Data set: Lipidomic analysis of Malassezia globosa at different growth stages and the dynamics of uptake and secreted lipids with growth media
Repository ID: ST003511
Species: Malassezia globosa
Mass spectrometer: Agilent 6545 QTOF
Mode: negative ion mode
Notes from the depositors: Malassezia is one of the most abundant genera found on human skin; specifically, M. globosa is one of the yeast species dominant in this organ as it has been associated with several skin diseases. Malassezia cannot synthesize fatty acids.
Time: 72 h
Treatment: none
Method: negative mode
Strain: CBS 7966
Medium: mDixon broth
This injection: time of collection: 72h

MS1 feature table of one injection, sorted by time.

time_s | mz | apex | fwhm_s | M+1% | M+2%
605 | 231.012 | 1.3e3 | 6 | - | -
606 | 983.992 | 1.3e3 | 3 | - | -
608 | 129.021 | 1.6e3 | 5 | - | -
608 | 149.004 | 1.2e3 | 4 | - | -
609 | 136.863 | 1.3e3 | 3 | - | -
609 | 102.006 | 9.5e2 | 5 | - | -
609 | 263.036 | 9.4e2 | 2 | - | -
609 | 221.025 | 1.1e3 | 3 | - | -
610 | 115.921 | 1.7e3 | 8 | - | -
611 | 201.023 | 2.2e3 | 9 | - | -
611 | 143.901 | 1.8e3 | 5 | - | -
611 | 159.022 | 9.5e2 | 9 | - | -
612 | 233.029 | 1.0e3 | 4 | - | -
612 | 185.011 | 1.0e3 | 2 | - | -
613 | 489.311 | 1.2e3 | 3 | - | -
613 | 158.036 | 9.4e2 | 9 | - | -
614 | 116.026 | 1.1e3 | 4 | - | -
617 | 132.923 | 1.7e3 | 2 | - | -
619 | 119.025 | 1.1e3 | 6 | - | -
620 | 115.921 | 1.7e3 | 3 | - | -
620 | 148.008 | 1.2e3 | 3 | - | -
623 | 168.836 | 1.4e3 | 2 | - | -
623 | 827.141 | 9.8e2 | 3 | - | -
624 | 112.007 | 1.1e3 | 10 | - | -
624 | 219.048 | 1.0e3 | 3 | - | -
624 | 247.025 | 1.4e3 | 17 | - | -
624 | 149.004 | 1.3e3 | 13 | - | -
625 | 155.018 | 9.5e2 | 2 | - | -
625 | 255.234 | 1.2e3 | 2 | - | -
626 | 701.587 | 1.1e3 | 8 | - | -
627 | 263.036 | 1.0e3 | 6 | - | -
627 | 161.005 | 1.0e3 | 6 | - | -
629 | 247.061 | 1.3e3 | 8 | - | -
629 | 235.023 | 1.1e3 | 7 | - | -
630 | 112.007 | 1.1e3 | 4 | - | -
630 | 220.027 | 1.1e3 | 13 | - | -
630 | 159.021 | 9.1e2 | 4 | - | -
632 | 901.199 | 2.0e3 | 4 | 91 | 49
632 | 861.193 | 1.5e3 | 4 | - | -
633 | 812.202 | 1.2e3 | 6 | - | -
633 | 904.199 | 9.8e2 | 3 | - | -
633 | 128.002 | 9.8e2 | 4 | - | -
633 | 884.206 | 2.3e3 | 4 | - | -
633 | 293.180 | 1.7e3 | 3 | - | -
633 | 831.194 | 1.4e3 | 4 | 64 | 70
633 | 929.210 | 1.3e3 | 4 | 72 | 62
633 | 843.195 | 1.1e3 | 3 | 60 | 68
633 | 139.007 | 1.1e3 | 4 | - | -
634 | 159.020 | 1.2e3 | 2 | - | -
634 | 900.200 | 1.4e3 | 4 | - | -
634 | 815.199 | 9.7e2 | 4 | - | -
634 | 811.202 | 1.4e3 | 11 | - | -
634 | 471.381 | 9.9e2 | 3 | - | -
638 | 218.929 | 1.4e3 | 3 | - | -
638 | 177.016 | 1.0e3 | 6 | - | -
638 | 233.029 | 9.4e2 | 5 | - | -
639 | 132.013 | 2.3e3 | 3 | - | -
641 | 221.025 | 1.1e3 | 11 | - | -
642 | 131.026 | 9.3e2 | 12 | - | -
644 | 219.029 | 1.5e3 | 9 | - | -
644 | 247.022 | 1.7e3 | 2 | - | -
644 | 247.061 | 9.3e2 | 13 | - | -
645 | 489.315 | 1.3e3 | 22 | - | -
647 | 250.021 | 9.3e2 | 2 | - | -
648 | 826.144 | 1.0e3 | 4 | - | -
648 | 827.143 | 1.8e3 | 6 | 79 | 57
648 | 182.988 | 1.2e3 | 2 | - | -
648 | 245.030 | 9.8e2 | 7 | - | -
649 | 249.021 | 1.6e3 | 9 | - | -
649 | 102.005 | 1.0e3 | 1 | - | -
650 | 104.021 | 9.6e2 | 7 | - | -
650 | 768.175 | 1.3e3 | 3 | - | -
650 | 489.313 | 1.2e3 | 8 | - | -
651 | 145.016 | 9.8e2 | 13 | - | -
651 | 240.062 | 1.6e3 | 4 | - | -
651 | 105.018 | 1.3e3 | 2 | - | -
651 | 206.014 | 1.2e3 | 4 | - | -
652 | 990.216 | 1.2e3 | 4 | - | -
652 | 877.217 | 1.0e3 | 3 | 76 | 99
652 | 165.041 | 2.3e3 | 4 | - | -
652 | 973.219 | 2.1e3 | 3 | 81 | 68
652 | 125.900 | 1.4e3 | 12 | - | -
652 | 577.486 | 1.2e3 | 7 | - | -
652 | 241.057 | 1.2e3 | 4 | - | -
652 | 904.215 | 1.0e3 | 4 | - | -
652 | 224.028 | 9.6e2 | 5 | - | -
653 | 944.209 | 2.0e3 | 4 | - | -
653 | 989.215 | 1.5e3 | 4 | - | -
653 | 972.221 | 1.2e3 | 4 | - | -
653 | 903.213 | 1.7e3 | 4 | - | -
653 | 219.048 | 1.1e3 | 4 | - | -
654 | 221.025 | 9.6e2 | 10 | - | -
656 | 161.006 | 1.0e3 | 10 | - | -
656 | 797.188 | 1.0e3 | 3 | 39 | -
656 | 103.002 | 1.8e3 | 6 | - | -
656 | 767.176 | 2.1e3 | 4 | 63 | 53
656 | 766.181 | 1.1e3 | 3 | - | -
656 | 134.894 | 1.0e3 | 3 | - | -
657 | 160.009 | 1.3e3 | 5 | - | -
657 | 231.012 | 1.2e3 | 21 | - | -
657 | 489.311 | 9.3e2 | 3 | - | -
658 | 176.019 | 9.9e2 | 3 | - | -
659 | 489.318 | 1.3e3 | 16 | - | -
659 | 174.829 | 1.1e3 | 6 | - | -
660 | 202.998 | 9.7e2 | 3 | - | -
662 | 132.013 | 1.4e3 | 4 | - | -
663 | 595.102 | 1.1e3 | 3 | - | -
664 | 249.021 | 2.0e3 | 17 | - | -
664 | 107.025 | 1.2e3 | 3 | - | -
666 | 955.971 | 1.7e3 | 8 | - | -
666 | 247.061 | 9.2e2 | 2 | - | -
666 | 231.012 | 9.2e2 | 7 | - | -
667 | 245.028 | 1.0e3 | 4 | - | -
667 | 207.011 | 1.0e3 | 4 | - | -
667 | 146.012 | 1.9e3 | 4 | - | -
667 | 176.020 | 1.4e3 | 2 | - | -
668 | 235.023 | 1.3e3 | 2 | - | -
668 | 451.294 | 1.2e3 | 4 | - | -
668 | 163.004 | 9.6e2 | 4 | - | -
669 | 489.315 | 1.7e3 | 11 | - | -
670 | 577.487 | 9.2e2 | 8 | - | -
670 | 128.999 | 1.6e3 | 5 | - | -
670 | 601.486 | 1.2e3 | 3 | - | -
670 | 206.014 | 1.2e3 | 9 | - | -
671 | 186.007 | 2.1e3 | 6 | - | -
671 | 247.024 | 2.0e3 | 21 | - | -
671 | 189.022 | 9.1e2 | 6 | - | -
671 | 128.001 | 1.0e3 | 3 | - | -
671 | 185.011 | 9.6e2 | 4 | - | -
671 | 230.014 | 1.2e3 | 8 | - | -
672 | 115.921 | 2.2e3 | 5 | - | -
672 | 160.011 | 1.1e3 | 1 | - | -
673 | 116.929 | 1.0e3 | 4 | - | -
673 | 274.022 | 9.9e2 | 2 | - | -
674 | 231.014 | 1.1e3 | 9 | - | -
674 | 156.013 | 1.7e3 | 2 | - | -
676 | 529.325 | 1.1e3 | 5 | - | -
676 | 219.049 | 9.5e2 | 3 | - | -
677 | 595.123 | 1.2e3 | 3 | 56 | -
678 | 160.008 | 1.1e3 | 3 | - | -
679 | 594.126 | 1.5e3 | 5 | - | -
679 | 123.902 | 1.5e3 | 3 | - | -
679 | 235.023 | 1.4e3 | 6 | - | -
679 | 247.026 | 1.1e3 | 4 | - | -
683 | 532.320 | 9.6e2 | 16 | - | -
683 | 627.502 | 9.5e2 | 5 | - | -
683 | 104.997 | 1.5e3 | 4 | - | -
684 | 112.007 | 1.6e3 | 5 | - | -
684 | 173.011 | 1.2e3 | 4 | - | -
684 | 247.024 | 1.7e3 | 1 | - | -
684 | 132.923 | 1.5e3 | 1 | - | -
685 | 148.008 | 1.2e3 | 4 | - | -
685 | 107.025 | 9.7e2 | 2 | - | -
686 | 221.024 | 1.1e3 | 7 | - | -
686 | 206.014 | 9.9e2 | 11 | - | -
687 | 170.833 | 2.0e3 | 5 | - | -
688 | 102.005 | 1.1e3 | 2 | - | -
689 | 201.023 | 2.0e3 | 40 | - | -
690 | 158.026 | 9.2e2 | 7 | - | -
691 | 246.026 | 1.8e3 | 2 | - | -
691 | 103.002 | 2.3e3 | 3 | - | -
692 | 275.018 | 1.0e3 | 3 | - | -
692 | 451.294 | 9.5e2 | 7 | - | -
693 | 160.008 | 1.1e3 | 8 | - | -
694 | 262.039 | 9.9e2 | 19 | - | -
695 | 232.013 | 2.2e3 | 13 | - | -
695 | 139.007 | 1.4e3 | 8 | - | -
695 | 103.002 | 2.3e3 | 3 | - | -
696 | 190.019 | 1.5e3 | 3 | - | -
696 | 673.544 | 9.2e2 | 4 | - | -
697 | 219.051 | 1.2e3 | 1 | - | -
698 | 233.030 | 9.3e2 | 6 | - | -
699 | 219.010 | 9.2e2 | 3 | - | -
699 | 175.873 | 9.4e2 | 7 | - | -
699 | 245.030 | 1.2e3 | 10 | - | -
700 | 915.601 | 1.2e3 | 5 | 81 | -
701 | 104.997 | 1.8e3 | 7 | - | -
701 | 129.002 | 9.4e2 | 9 | - | -
701 | 231.012 | 1.1e3 | 18 | - | -
702 | 558.333 | 1.2e3 | 8 | - | -
702 | 142.925 | 1.1e3 | 4 | - | -
702 | 230.014 | 9.4e2 | 15 | - | -
705 | 220.028 | 9.6e2 | 2 | - | -
706 | 161.004 | 1.2e3 | 5 | - | -
706 | 221.025 | 1.0e3 | 10 | - | -
708 | 176.020 | 1.2e3 | 4 | - | -
708 | 172.830 | 1.7e3 | 3 | - | -
708 | 128.999 | 1.3e3 | 4 | - | -
708 | 218.031 | 1.7e3 | 3 | - | -
709 | 175.021 | 1.9e3 | 21 | - | -
709 | 843.610 | 9.3e2 | 8 | - | -
710 | 132.923 | 2.1e3 | 1 | - | -
710 | 429.303 | 9.5e2 | 5 | - | -
710 | 177.016 | 1.1e3 | 3 | - | -
711 | 746.612 | 1.6e3 | 9 | - | -
711 | 162.007 | 9.2e2 | 3 | - | -
711 | 513.329 | 1.1e3 | 11 | - | -
711 | 177.002 | 1.0e3 | 7 | - | -
712 | 489.315 | 1.6e3 | 40 | 33 | -
712 | 731.625 | 1.5e3 | 6 | 22 | -
712 | 974.222 | 1.5e3 | 5 | - | -
713 | 709.649 | 2.1e3 | 6 | 55 | -
713 | 532.320 | 1.0e3 | 22 | - | -
713 | 863.221 | 2.1e3 | 4 | 54 | -
713 | 517.322 | 1.0e3 | 5 | - | -
713 | 860.224 | 9.2e2 | 5 | - | -
713 | 975.218 | 2.2e3 | 6 | 88 | 98
713 | 947.223 | 1.0e3 | 5 | - | -
713 | 116.026 | 9.6e2 | 9 | - | -
713 | 903.216 | 9.2e2 | 3 | - | -
714 | 929.218 | 1.6e3 | 3 | - | -
714 | 1003.227 | 1.4e3 | 3 | 82 | 55
714 | 917.212 | 1.2e3 | 5 | 78 | 78
714 | 936.207 | 1.0e3 | 5 | - | -
714 | 862.223 | 1.8e3 | 5 | - | -
714 | 905.213 | 1.6e3 | 5 | - | -
714 | 906.214 | 1.5e3 | 4 | 77 | -
714 | 946.220 | 1.0e3 | 3 | 85 | 83
714 | 873.204 | 9.5e2 | 2 | 61 | 42
715 | 904.216 | 1.2e3 | 4 | - | -
715 | 973.222 | 1.1e3 | 3 | - | -
715 | 125.899 | 1.3e3 | 4 | - | -
715 | 978.216 | 1.1e3 | 4 | - | -
715 | 246.026 | 1.4e3 | 11 | - | -
716 | 885.221 | 1.7e3 | 7 | - | -
717 | 134.894 | 9.1e2 | 13 | - | -
717 | 247.062 | 1.0e3 | 6 | - | -
717 | 886.222 | 1.2e3 | 9 | 74 | 56
717 | 160.014 | 9.1e2 | 3 | - | -
718 | 149.004 | 1.1e3 | 5 | - | -
718 | 884.223 | 9.8e2 | 6 | - | -
718 | 206.014 | 9.6e2 | 10 | - | -
718 | 293.179 | 1.5e3 | 10 | - | -
718 | 471.382 | 9.2e2 | 16 | - | -
719 | 159.022 | 9.4e2 | 4 | - | -
720 | 231.012 | 9.9e2 | 8 | - | -
720 | 190.019 | 1.5e3 | 3 | - | -
721 | 174.024 | 2.0e3 | 3 | - | -
721 | 580.502 | 1.2e3 | 5 | - | -
722 | 557.335 | 9.1e2 | 6 | - | -
723 | 667.140 | 1.0e3 | 4 | - | -
724 | 485.316 | 2.0e3 | 2 | - | -
724 | 558.332 | 1.1e3 | 29 | - | -
724 | 104.020 | 9.3e2 | 6 | - | -
726 | 161.004 | 1.1e3 | 3 | - | -
726 | 160.009 | 1.1e3 | 8 | - | -
726 | 159.022 | 9.8e2 | 5 | - | -
726 | 489.315 | 1.6e3 | 29 | - | -
727 | 182.988 | 1.3e3 | 5 | - | -
727 | 951.234 | 1.2e3 | 5 | 68 | 80
727 | 119.025 | 1.1e3 | 6 | - | -
727 | 977.233 | 1.8e3 | 4 | 77 | 62
727 | 149.008 | 1.4e3 | 1 | - | -
727 | 1091.242 | 1.0e3 | 5 | 73 | -
727 | 901.161 | 9.9e2 | 13 | - | -
728 | 1018.228 | 2.2e3 | 4 | - | -
728 | 223.029 | 1.8e3 | 5 | - | -
728 | 1063.235 | 1.5e3 | 5 | 85 | 69
728 | 902.160 | 1.3e3 | 4 | - | -
728 | 240.061 | 1.3e3 | 3 | - | -
728 | 1062.234 | 1.3e3 | 4 | - | -
728 | 1046.241 | 1.2e3 | 3 | - | -
728 | 417.323 | 1.3e3 | 10 | - | -
729 | 473.311 | 9.8e2 | 2 | - | -
730 | 104.001 | 1.1e3 | 9 | - | -
731 | 175.873 | 9.9e2 | 14 | - | -
732 | 530.321 | 1.7e3 | 43 | - | -
733 | 159.020 | 9.1e2 | 4 | - | -
733 | 129.003 | 1.0e3 | 2 | - | -
733 | 553.486 | 9.3e2 | 5 | - | -
733 | 246.065 | 9.7e2 | 6 | - | -
733 | 339.328 | 9.4e2 | 7 | - | -
734 | 219.049 | 1.0e3 | 2 | - | -
734 | 220.027 | 9.4e2 | 4 | - | -
734 | 104.997 | 1.9e3 | 5 | - | -
735 | 207.010 | 1.2e3 | 8 | - | -
737 | 529.323 | 1.1e3 | 8 | - | -
737 | 182.989 | 1.3e3 | 3 | - | -
739 | 247.024 | 1.4e3 | 10 | - | -
739 | 160.010 | 9.7e2 | 10 | - | -
739 | 104.021 | 9.3e2 | 5 | - | -
739 | 221.025 | 9.2e2 | 3 | - | -
740 | 231.013 | 1.3e3 | 24 | - | -
741 | 844.195 | 1.1e3 | 5 | - | -
741 | 219.049 | 9.5e2 | 5 | - | -
741 | 177.016 | 9.4e2 | 14 | - | -
742 | 843.196 | 1.6e3 | 6 | - | -
742 | 461.311 | 1.3e3 | 38 | - | -
742 | 840.199 | 1.5e3 | 4 | - | -
743 | 103.002 | 2.1e3 | 3 | - | -
743 | 206.014 | 1.1e3 | 7 | - | -
743 | 233.030 | 1.0e3 | 14 | - | -
744 | 842.196 | 2.1e3 | 5 | - | -
744 | 460.316 | 9.6e2 | 9 | - | -
745 | 255.234 | 1.3e3 | 1 | - | -
745 | 128.999 | 1.4e3 | 9 | - | -
745 | 201.023 | 2.3e3 | 26 | - | -
746 | 1085.129 | 9.6e2 | 9 | - | -
749 | 220.027 | 1.0e3 | 8 | - | -
749 | 104.997 | 2.2e3 | 1 | - | -
750 | 202.999 | 1.1e3 | 7 | - | -
751 | 247.061 | 1.3e3 | 5 | - | -
751 | 168.836 | 1.1e3 | 3 | - | -
752 | 983.993 | 1.0e3 | 9 | - | -
753 | 231.011 | 1.0e3 | 5 | - | -
754 | 104.001 | 9.1e2 | 3 | - | -
755 | 128.001 | 1.3e3 | 2 | - | -
756 | 675.522 | 2.3e3 | 5 | 62 | -
756 | 125.900 | 1.1e3 | 2 | - | -
758 | 517.322 | 9.9e2 | 7 | - | -
758 | 221.025 | 1.0e3 | 5 | - | -
758 | 189.021 | 9.4e2 | 3 | - | -
760 | 159.022 | 1.0e3 | 12 | - | -
760 | 118.996 | 9.1e2 | 5 | - | -
761 | 173.011 | 1.2e3 | 11 | - | -
761 | 206.015 | 1.0e3 | 6 | - | -
761 | 142.925 | 1.0e3 | 5 | - | -
762 | 235.023 | 1.4e3 | 2 | - | -
763 | 177.017 | 1.2e3 | 2 | - | -
763 | 443.351 | 1.0e3 | 8 | - | -
763 | 219.049 | 1.0e3 | 7 | - | -
764 | 136.862 | 1.1e3 | 1 | - | -
764 | 473.311 | 9.7e2 | 4 | - | -
765 | 247.025 | 1.8e3 | 6 | - | -
765 | 112.007 | 1.2e3 | 7 | - | -
765 | 701.538 | 1.8e3 | 4 | - | -
765 | 231.012 | 1.2e3 | 7 | - | -
768 | 161.004 | 1.5e3 | 2 | - | -
768 | 185.011 | 9.8e2 | 9 | - | -
770 | 221.024 | 9.4e2 | 5 | - | -
772 | 207.010 | 1.1e3 | 6 | - | -
774 | 156.014 | 1.3e3 | 6 | - | -
775 | 293.180 | 1.7e3 | 5 | - | -
775 | 109.041 | 9.9e2 | 19 | - | -
775 | 217.035 | 9.7e2 | 8 | - | -
775 | 1248.142 | 9.6e2 | 14 | 56 | -
775 | 104.001 | 9.3e2 | 5 | - | -
775 | 177.001 | 1.0e3 | 3 | - | -
775 | 982.120 | 9.9e2 | 5 | - | -
776 | 935.113 | 1.1e3 | 6 | 81 | -
776 | 201.056 | 9.7e2 | 6 | - | -
776 | 1245.143 | 1.1e3 | 7 | 105 | 97
777 | 246.026 | 1.5e3 | 14 | - | -
778 | 983.116 | 9.4e2 | 4 | - | -
778 | 190.020 | 1.4e3 | 4 | - | -
780 | 182.989 | 1.3e3 | 2 | - | -
780 | 246.065 | 1.0e3 | 2 | - | -
780 | 218.032 | 1.4e3 | 7 | - | -
780 | 189.022 | 1.1e3 | 14 | - | -
782 | 160.009 | 9.5e2 | 14 | - | -
782 | 163.003 | 9.5e2 | 5 | - | -
782 | 159.021 | 9.9e2 | 4 | - | -
783 | 109.041 | 9.3e2 | 2 | - | -
784 | 149.004 | 1.3e3 | 9 | - | -
784 | 176.020 | 1.5e3 | 2 | - | -
785 | 235.024 | 1.0e3 | 3 | - | -
785 | 206.015 | 1.1e3 | 5 | - | -
786 | 245.029 | 1.2e3 | 7 | - | -
787 | 192.015 | 1.1e3 | 2 | - | -
787 | 231.012 | 1.0e3 | 5 | - | -
787 | 136.862 | 1.2e3 | 2 | - | -
787 | 217.035 | 9.1e2 | 5 | - | -
788 | 128.998 | 1.3e3 | 10 | - | -
789 | 149.004 | 1.5e3 | 3 | - | -
789 | 185.011 | 1.1e3 | 2 | - | -
790 | 107.026 | 9.7e2 | 3 | - | -
790 | 284.269 | 9.2e2 | 17 | - | -
790 | 1028.162 | 1.7e3 | 5 | 58 | 46
790 | 938.111 | 9.3e2 | 9 | - | -
792 | 219.049 | 1.1e3 | 12 | - | -
792 | 221.024 | 9.7e2 | 16 | - | -
792 | 105.017 | 1.7e3 | 3 | - | -
794 | 936.115 | 1.8e3 | 5 | 67 | -
794 | 231.014 | 1.1e3 | 6 | - | -
794 | 935.113 | 1.8e3 | 6 | - | -
794 | 1048.239 | 1.6e3 | 4 | - | -
794 | 1078.243 | 1.3e3 | 5 | 87 | -
794 | 1020.236 | 1.0e3 | 5 | - | -
794 | 952.230 | 9.3e2 | 3 | 68 | -
795 | 980.233 | 1.8e3 | 4 | 81 | 48
795 | 993.228 | 1.4e3 | 5 | 60 | 75
795 | 991.230 | 1.3e3 | 5 | - | -
795 | 978.233 | 1.2e3 | 4 | - | -
795 | 1022.235 | 1.0e3 | 5 | 92 | 84
795 | 1030.137 | 9.7e2 | 5 | 68 | 82
795 | 1019.241 | 9.4e2 | 5 | - | -
795 | 979.232 | 1.8e3 | 5 | - | -
795 | 460.313 | 1.3e3 | 3 | - | -
795 | 255.234 | 9.8e2 | 9 | - | -
795 | 944.149 | 9.2e2 | 2 | - | -
795 | 473.402 | 2.2e3 | 4 | - | -
795 | 975.179 | 1.4e3 | 4 | 56 | 55
795 | 1076.251 | 9.6e2 | 5 | - | -
796 | 132.923 | 1.9e3 | 10 | - | -
796 | 992.228 | 1.5e3 | 4 | - | -
796 | 1019.231 | 1.2e3 | 6 | - | -
796 | 1077.245 | 1.2e3 | 5 | - | -
796 | 1022.167 | 1.1e3 | 4 | - | -
796 | 967.139 | 9.8e2 | 5 | - | -
796 | 1003.232 | 9.2e2 | 4 | - | -
